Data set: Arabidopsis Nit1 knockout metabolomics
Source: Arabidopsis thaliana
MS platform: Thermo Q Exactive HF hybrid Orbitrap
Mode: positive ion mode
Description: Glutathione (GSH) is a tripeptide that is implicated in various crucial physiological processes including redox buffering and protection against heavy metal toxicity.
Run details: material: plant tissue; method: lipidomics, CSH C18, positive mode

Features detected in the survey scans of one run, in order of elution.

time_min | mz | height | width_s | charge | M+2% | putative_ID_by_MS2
4.54 | 768.5621 | 1.7e8 | 3 | 1 | 13 |
4.54 | 773.5176 | 2.9e7 | 2 | 1 | 13 |
4.54 | 742.5476 | 2.0e7 | 2 | 1 | 10 |
4.54 | 589.4833 | 1.9e7 | 3 | 1 | - | C37H65O5+
4.55 | 778.5370 | 5.1e6 | 3 | 1 | - | C42H78NO8P [M+Na]+
4.58 | 756.5548 | 2.0e9 | 3 | 1 | 13 | C42H78NO8P [M+H]+
4.58 | 189.1351 | 2.1e7 | 3 | 2 | - |
4.58 | 189.1406 | 1.5e7 | 3 | 2 | - |
4.58 | 189.3857 | 9.4e6 | 3 | - | - |
4.58 | 189.3913 | 6.4e6 | 4 | - | - |
4.59 | 184.0734 | 6.0e6 | 4 | - | - | C5H15NO4P+
4.60 | 782.5703 | 2.7e9 | 3 | 1 | 13 |
4.60 | 932.6311 | 3.3e8 | 3 | 1 | 18 |
4.60 | 591.4987 | 3.0e7 | 3 | 1 | 10 |
4.60 | 195.6389 | 2.8e7 | 3 | 2 | - |
4.60 | 195.6447 | 1.8e7 | 3 | 2 | - |
4.60 | 195.8896 | 1.3e7 | 3 | - | - |
4.60 | 195.8954 | 9.0e6 | 3 | - | - |
4.60 | 313.2737 | 6.9e6 | 3 | 1 | - | C19H37O3+
4.60 | 573.4872 | 5.2e6 | 2 | 1 | - |
4.62 | 959.6500 | 1.7e7 | 4 | - | - |
4.62 | 812.5555 | 1.3e7 | 2 | 1 | 14 | SQDG 32:0, C41H78O12S [M+NH4]+
4.66 | 958.6470 | 2.9e7 | 4 | - | - |
4.66 | 960.6540 | 5.7e6 | 4 | 1 | - |
4.66 | 794.5784 | 6.3e8 | 2 | 1 | 15 |
4.66 | 549.4883 | 1.4e8 | 2 | 1 | 8 | C35H65O4+
4.66 | 615.4988 | 8.4e7 | 2 | 1 | 11 | C39H67O5+
4.66 | 738.5289 | 8.1e7 | 2 | 1 | 10 | PG 32:1, C38H73O10P [M+NH4]+
4.66 | 721.5023 | 2.8e7 | 2 | 1 | 12 | C38H73O10P [M+H]+
4.66 | 799.5332 | 2.1e7 | 4 | 1 | 15 |
4.66 | 335.2583 | 8.4e6 | 2 | 1 | - |
4.66 | 337.2739 | 7.5e6 | 2 | 1 | - |
4.66 | 597.4881 | 6.7e6 | 2 | 1 | 13 |
4.66 | 198.6409 | 6.4e6 | 2 | 2 | - |
4.66 | 822.6104 | 6.3e6 | 3 | 1 | 16 |
4.68 | 744.5547 | 9.3e7 | 4 | 1 | 11 | C41H78NO8P [M+H]+
4.68 | 838.5713 | 8.9e6 | 3 | - | - |
4.68 | 554.5148 | 8.6e6 | 4 | 1 | 10 | C34H68NO4+
4.68 | 716.5678 | 5.8e7 | 4 | 1 | 12 | C40H78NO9+
4.70 | 718.5385 | 7.3e6 | 3 | 1 | 10 |
